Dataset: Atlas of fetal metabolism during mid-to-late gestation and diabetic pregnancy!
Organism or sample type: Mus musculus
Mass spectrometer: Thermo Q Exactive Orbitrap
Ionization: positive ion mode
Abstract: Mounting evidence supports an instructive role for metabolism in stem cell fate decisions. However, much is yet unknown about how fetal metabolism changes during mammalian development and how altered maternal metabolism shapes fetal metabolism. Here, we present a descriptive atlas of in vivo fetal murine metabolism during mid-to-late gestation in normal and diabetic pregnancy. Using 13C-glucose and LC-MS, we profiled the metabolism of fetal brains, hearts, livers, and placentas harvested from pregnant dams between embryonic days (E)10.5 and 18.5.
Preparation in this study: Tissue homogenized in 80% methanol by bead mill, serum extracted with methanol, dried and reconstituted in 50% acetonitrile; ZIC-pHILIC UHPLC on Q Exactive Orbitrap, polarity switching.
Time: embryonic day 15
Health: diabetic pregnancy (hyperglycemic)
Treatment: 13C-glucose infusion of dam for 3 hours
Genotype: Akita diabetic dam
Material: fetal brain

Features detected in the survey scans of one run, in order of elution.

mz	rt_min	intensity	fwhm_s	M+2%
395.299	1.71	2.3e5	17	-
272.257	1.71	2.2e5	17	-
400.304	1.71	2.1e5	23	-
288.252	1.71	2.1e5	26	-
428.372	1.71	2.0e5	26	-
502.293	1.71	2.0e5	14	-
701.557	1.71	1.8e5	29	-
135.116	1.71	1.7e5	23	-
256.372	1.71	1.7e5	23	-
70.820	1.71	1.7e5	26	-
280.326	1.71	1.6e5	20	-
81.069	1.71	1.3e5	17	-
436.195	1.76	2.6e5	29	-
207.158	1.76	2.6e5	17	-
214.179	1.76	2.4e5	14	-
268.226	1.76	2.2e5	17	-
401.158	1.76	2.2e5	12	-
336.249	1.76	1.9e5	17	-
291.242	1.76	1.7e5	20	-
261.220	1.76	1.7e5	23	-
170.096	1.76	1.6e5	17	-
209.153	1.76	1.6e5	29	-
224.185	1.76	1.4e5	20	-
109.101	1.81	2.6e5	26	-
228.159	1.81	2.6e5	20	-
216.195	1.81	2.4e5	12	-
520.338	1.81	2.2e5	17	-
228.195	1.81	2.2e5	32	-
240.159	1.81	2.1e5	12	-
332.278	1.81	2.0e5	14	-
71.085	1.81	1.9e5	12	-
329.279	1.81	1.9e5	14	-
398.325	1.81	1.8e5	14	-
333.310	1.81	1.6e5	17	-
230.285	1.81	1.5e5	12	-
370.294	1.81	1.5e5	12	-
149.023	1.81	1.4e5	324	-
311.305	1.81	1.2e5	39	-
544.338	1.85	2.2e5	20	-
257.222	1.85	2.2e5	12	-
226.179	1.85	2.2e5	12	-
249.195	1.85	1.7e5	11	-
274.215	1.85	1.7e5	12	-
169.122	1.85	1.6e5	15	-
438.296	1.85	1.3e5	20	-
263.211	1.85	1.2e5	20	-
193.143	1.90	1.5e5	17	-
222.148	1.90	9.0e4	17	-
207.148	1.95	2.6e5	9	-
198.148	1.95	2.6e5	23	-
158.117	1.95	2.5e5	24	-
186.112	1.95	1.8e5	12	-
218.138	1.95	1.2e5	21	-
214.143	1.95	8.1e4	21	-
216.159	2.00	2.4e5	18	-
226.143	2.00	2.0e5	20	-
213.159	2.00	2.0e5	12	-
314.146	2.00	1.4e5	52	-
171.101	2.00	1.0e5	42	-
125.096	2.00	1.0e5	24	-
302.244	2.05	1.9e5	44	-
192.119	2.05	1.5e5	18	-
194.117	2.05	1.3e5	225	-
162.058	2.05	1.3e5	28	-
137.080	2.10	2.6e5	36	-
201.237	2.10	1.7e5	12	-
172.116	2.10	1.6e5	112	-
175.089	2.10	1.4e5	258	-
591.361	2.10	1.2e5	31	-
199.148	2.10	1.0e5	22	-
128.107	2.10	9.5e4	25	-
563.405	2.10	9.3e4	15	-
343.313	2.10	7.1e4	25	-
217.154	2.15	1.3e5	28	-
383.325	2.15	1.2e5	31	-
125.071	2.15	1.1e5	25	-
383.216	2.15	5.3e4	146	-
462.296	2.20	2.6e5	16	-
151.096	2.20	1.9e5	25	-
192.141	2.20	1.8e5	13	-
197.093	2.20	1.7e5	28	-
168.122	2.20	1.2e5	28	-
162.112	2.20	7.7e4	28	-
112.087	2.20	6.3e4	75	-
208.154	2.25	1.9e5	38	-
156.101	2.25	1.2e5	60	-
130.086	2.25	9.4e4	44	-
304.211	2.25	8.4e4	57	-
100.076	2.25	8.1e4	37	-
251.102	2.25	7.8e4	44	-
212.104	2.25	5.7e4	22	-
134.117	2.25	5.6e4	34	-
157.086	2.25	5.2e4	35	-
258.169	2.25	4.6e4	41	-
330.169	2.25	4.5e4	172	-
146.072	2.30	5.5e4	48	-
136.021	2.30	4.2e4	86	-
518.320	2.30	3.5e4	13	-
86.060	2.36	9.0e4	47	-
136.061	2.36	7.8e4	41	-
174.022	2.36	7.3e4	44	-
144.101	2.36	5.7e4	44	-
101.071	2.36	4.5e4	28	-
134.081	2.41	3.9e4	25	-
223.055	2.41	3.5e4	22	-
510.185	2.41	3.4e4	28	-
224.185	2.41	3.3e4	98	-
144.065	2.46	1.8e5	60	-
132.102	2.46	9.2e4	32	-
168.068	2.46	3.4e4	137	-
83.061	2.46	2.6e4	76	-
187.096	2.46	2.6e4	32	-
160.096	2.51	1.3e5	57	-
152.047	2.51	9.9e4	156	-
161.092	2.51	5.8e4	38	-
127.050	2.51	5.7e4	35	-
208.190	2.51	4.9e4	121	-
243.097	2.51	4.7e4	32	-
190.049	2.51	3.8e4	98	-
192.134	2.51	3.4e4	19	-
256.058	2.51	3.3e4	70	-
223.117	2.51	2.9e4	31	-
476.166	2.51	2.9e4	32	-
124.097	2.51	2.5e4	51	-
223.096	2.51	2.3e4	121	-
233.914	2.57	8.1e4	16	-
159.112	2.57	7.4e4	63	-
235.912	2.57	7.0e4	16	-
509.183	2.57	6.4e4	35	-
404.326	2.57	5.6e4	16	-
124.052	2.57	3.8e4	22	-
201.112	2.57	3.2e4	54	-
90.092	2.57	2.6e4	144	-
274.175	2.57	2.0e4	57	-
192.128	2.62	1.3e5	13	-
234.133	2.62	1.2e5	69	-
262.023	2.62	7.5e4	38	-
282.223	2.62	6.8e4	25	-
150.058	2.62	5.8e4	41	-
445.163	2.62	4.9e4	85	-
176.037	2.62	3.6e4	44	-
150.038	2.62	3.3e4	44	-
123.051	2.62	2.6e4	19	-
123.070	2.67	5.5e4	29	-
102.055	2.67	5.4e4	38	-
123.092	2.67	4.4e4	19	-
177.065	2.67	1.8e4	25	-
193.094	2.72	1.0e5	73	-
154.049	2.72	5.5e4	32	-
209.068	2.72	4.6e4	70	-
170.092	2.72	3.5e4	38	-
259.164	2.72	3.3e4	57	-
212.115	2.72	2.1e4	44	-
244.117	2.72	1.9e4	122	-
280.128	2.72	1.6e4	28	-
104.082	2.72	1.5e4	60	-
250.092	2.78	2.5e5	35	-
380.085	2.78	9.6e4	51	-
147.076	2.78	5.1e4	32	-
164.066	2.78	3.9e4	124	-
304.299	2.78	3.7e4	44	-
203.183	2.78	2.9e4	92	-
146.165	2.78	1.8e4	51	-
175.047	2.78	1.7e4	22	-
251.054	2.78	1.7e4	44	-
244.997	2.78	1.6e4	19	-
144.927	2.78	1.5e4	38	-
405.198	2.78	1.4e4	60	-
271.074	2.83	4.5e4	41	-
188.091	2.83	2.9e4	122	-
269.149	2.83	1.7e4	32	-
148.133	2.88	6.8e4	38	-
219.133	2.88	6.7e4	48	-
316.161	2.88	3.0e4	140	-
157.097	2.88	2.6e4	137	-
128.953	2.88	2.5e4	67	-
212.073	2.88	2.4e4	35	-
115.050	2.88	2.3e4	22	-
142.086	2.94	5.8e4	143	-
189.123	2.94	5.3e4	67	-
232.117	2.94	2.9e4	16	-
233.151	2.94	2.0e4	22	-
204.032	2.94	1.8e4	25	-
227.102	2.94	1.7e4	80	-
280.161	2.94	1.6e4	86	-
212.032	2.94	1.6e4	35	-
118.123	2.94	1.5e4	25	-
266.138	2.94	1.5e4	38	-
131.106	2.94	1.4e4	57	-
286.102	2.99	1.3e5	41	-
150.055	2.99	5.3e4	28	-
154.060	2.99	4.9e4	38	-
260.160	2.99	2.8e4	54	-
241.104	2.99	2.4e4	35	-
269.160	2.99	1.8e4	41	-
308.084	2.99	1.7e4	25	-
225.090	2.99	1.7e4	32	-
257.168	2.99	1.6e4	99	-
145.097	2.99	1.4e4	44	-
415.210	2.99	1.4e4	57	-
309.325	3.04	2.4e5	54	-
169.060	3.04	8.4e4	47	-
240.101	3.04	8.4e4	41	-
219.018	3.04	6.5e4	41	-
164.037	3.04	4.3e4	38	-
168.101	3.04	3.8e4	51	-
223.107	3.04	2.7e4	38	-
254.101	3.04	2.6e4	38	-
212.078	3.04	1.7e4	67	-
160.060	3.04	1.4e4	32	-
122.081	3.04	1.4e4	48	-
99.055	3.04	1.2e4	44	-
206.081	3.09	1.2e5	32	-
212.060	3.09	1.0e5	29	-
206.048	3.09	5.1e4	73	-
178.053	3.09	4.5e4	63	-
229.081	3.09	3.1e4	32	-
377.144	3.09	2.9e4	44	-
297.143	3.09	2.7e4	60	-
462.150	3.09	2.5e4	32	-
295.310	3.09	1.7e4	51	-
180.087	3.09	1.7e4	60	-
232.166	3.09	1.7e4	32	-
74.097	3.09	1.6e4	57	-
168.096	3.09	1.5e4	38	-
283.103	3.14	1.9e5	38	-
151.061	3.14	1.3e5	41	-
312.129	3.14	1.2e5	41	-
453.186	3.14	9.5e4	41	-
220.128	3.14	7.7e4	16	-
212.125	3.14	5.2e4	44	-
232.114	3.14	2.8e4	29	-
232.060	3.14	2.5e4	28	-
221.015	3.14	2.4e4	44	-
305.084	3.14	2.1e4	38	-
236.044	3.14	1.9e4	29	-
241.000	3.14	1.6e4	38	-
170.081	3.20	2.3e4	64	-
220.093	3.20	2.2e4	16	-
164.091	3.20	1.8e4	38	-
73.065	3.20	9.6e3	16	-
217.118	3.25	6.0e4	63	-
434.037	3.25	2.0e4	67	-
316.149	3.25	1.8e4	35	-
220.078	3.30	6.3e4	22	-
224.091	3.30	3.8e4	51	-
220.135	3.30	2.5e4	57	-
237.123	3.30	1.3e4	29	-
185.100	3.30	1.1e4	32	-
200.183	3.30	9.5e3	26	-
150.112	3.36	2.1e5	41	-
281.294	3.36	2.0e5	54	-
461.209	3.36	1.5e5	38	-
220.150	3.36	9.0e4	51	-
113.035	3.36	4.4e4	44	-
74.061	3.36	3.3e4	51	-
245.117	3.36	3.2e4	44	-
220.097	3.36	3.1e4	44	-
261.028	3.36	2.1e4	48	-
311.126	3.36	1.7e4	41	-
242.086	3.36	1.7e4	25	-
242.059	3.36	1.6e4	29	-
262.143	3.36	1.6e4	45	-
232.248	3.36	1.5e4	29	-
480.230	3.36	1.5e4	35	-
452.320	3.36	1.3e4	57	-
231.123	3.36	1.2e4	35	-
221.058	3.36	1.2e4	22	-
104.072	3.36	1.1e4	26	-
220.154	3.41	1.8e5	44	-
258.073	3.41	1.6e5	41	8
220.106	3.41	1.5e5	44	-
220.203	3.41	1.3e5	38	-
220.033	3.41	7.4e4	54	-
390.222	3.41	4.4e4	41	-
217.082	3.41	3.6e4	57	-
264.081	3.41	3.5e4	38	-
220.099	3.41	3.0e4	38	-
346.072	3.41	2.9e4	48	-
479.190	3.41	2.7e4	38	-
391.959	3.41	1.4e4	35	-
143.070	3.41	1.3e4	48	-
246.113	3.46	1.4e5	48	-
324.090	3.46	9.3e4	51	-
165.086	3.46	9.0e4	48	-
261.120	3.46	4.9e4	166	-
212.051	3.46	2.8e4	64	-
173.080	3.46	2.4e4	105	-
265.175	3.46	1.8e4	25	-
271.113	3.46	1.6e4	13	-
159.076	3.46	1.4e4	63	-
151.086	3.46	1.4e4	41	-
267.097	3.46	1.2e4	16	-
279.101	3.46	1.2e4	26	-
225.122	3.46	1.2e4	35	-
269.100	3.46	1.1e4	16	-
396.915	3.46	1.0e4	32	-
220.082	3.52	1.8e5	48	-
276.179	3.52	1.5e5	80	-
220.028	3.52	7.6e4	45	-
221.115	3.52	7.1e4	44	-
220.103	3.52	5.3e4	48	-
220.161	3.52	3.8e4	48	-
220.070	3.52	3.5e4	29	-
98.023	3.52	3.0e4	48	-
469.195	3.52	1.4e4	29	-
191.102	3.52	1.4e4	32	-
81.045	3.52	1.4e4	57	-
388.195	3.52	1.2e4	25	-
256.165	3.57	1.1e5	158	-
184.096	3.57	1.1e5	57	-
90.055	3.57	9.9e4	41	-
182.056	3.57	8.4e4	38	-
242.112	3.57	8.4e4	42	-
252.143	3.57	5.8e4	122	-
220.132	3.57	4.8e4	54	-
182.048	3.57	4.6e4	35	-
276.195	3.57	4.1e4	216	-
214.068	3.57	4.0e4	38	-
154.990	3.57	3.8e4	118	-
235.117	3.57	2.9e4	112	-
257.112	3.57	2.7e4	38	-
332.184	3.57	2.4e4	119	-
346.160	3.57	2.1e4	41	-
427.153	3.57	2.1e4	41	-
256.117	3.57	1.9e4	41	-
274.164	3.57	1.9e4	45	-
175.107	3.57	1.8e4	90	-
187.096	3.57	1.4e4	35	-
196.016	3.57	1.4e4	38	-
477.217	3.57	1.3e4	13	-
110.071	3.57	1.3e4	38	-
227.211	3.57	1.3e4	67	-
114.055	3.62	2.1e5	16	-
245.149	3.62	2.0e5	63	-
245.094	3.62	8.1e4	51	-
135.075	3.62	6.2e4	38	-
342.201	3.62	4.5e4	115	-
126.066	3.62	4.0e4	42	-
169.085	3.62	2.1e4	55	-
290.268	3.62	1.9e4	115	-
205.118	3.62	1.8e4	45	-
255.144	3.62	1.7e4	35	-
236.112	3.62	1.6e4	80	-
178.035	3.62	1.5e4	109	-
384.219	3.62	1.2e4	32	-
154.047	3.62	1.1e4	22	-
168.032	3.68	2.5e5	32	10
192.086	3.68	2.5e5	42	12
146.081	3.68	1.4e5	45	18
195.096	3.68	9.1e4	38	-
200.091	3.68	6.3e4	45	-
139.050	3.68	6.2e4	35	-
174.075	3.68	4.7e4	64	-
401.101	3.68	3.3e4	35	-
277.183	3.68	2.9e4	83	-
234.982	3.68	2.8e4	58	-
213.052	3.68	2.5e4	22	-
329.141	3.68	2.3e4	39	-
124.039	3.68	2.2e4	74	-
355.171	3.68	2.2e4	16	-
270.180	3.68	1.3e4	35	-
178.107	3.68	1.0e4	16	-
171.076	3.73	1.3e5	42	-
190.014	3.73	6.3e4	32	-
328.138	3.73	6.1e4	45	-
185.058	3.73	5.8e4	35	-
212.015	3.73	5.4e4	42	-
211.996	3.73	4.2e4	39	-
246.144	3.73	2.7e4	61	-
252.089	3.73	2.4e4	39	-
137.059	3.73	2.4e4	26	-
253.092	3.73	2.3e4	64	-
176.070	3.73	1.6e4	16	-
330.144	3.73	1.4e4	32	-
132.049	3.73	1.3e4	22	-
217.179	3.73	9.6e3	41	-
215.138	3.78	9.0e4	25	-
186.075	3.78	3.9e4	42	-
258.169	3.78	3.6e4	16	-
126.022	3.78	3.1e4	35	-
302.304	3.78	2.5e4	26	-
271.091	3.78	1.7e4	32	-
208.063	3.78	1.6e4	32	-
325.153	3.84	1.1e5	32	-
333.175	3.84	1.1e5	19	-
115.086	3.84	2.8e4	19	-
380.190	3.84	2.3e4	149	-
156.065	3.84	2.0e4	42	-
200.164	3.84	9.3e3	22	-
220.144	3.89	1.2e5	42	-
212.177	3.89	9.8e4	29	-
115.063	3.89	6.6e4	29	-
228.268	3.89	4.8e4	45	-
136.048	3.89	3.2e4	32	-
278.186	3.89	2.9e4	48	-
293.257	3.89	2.6e4	22	-
410.173	3.89	2.3e4	22	-
158.138	3.89	1.5e4	23	-
385.195	3.94	1.8e5	26	-
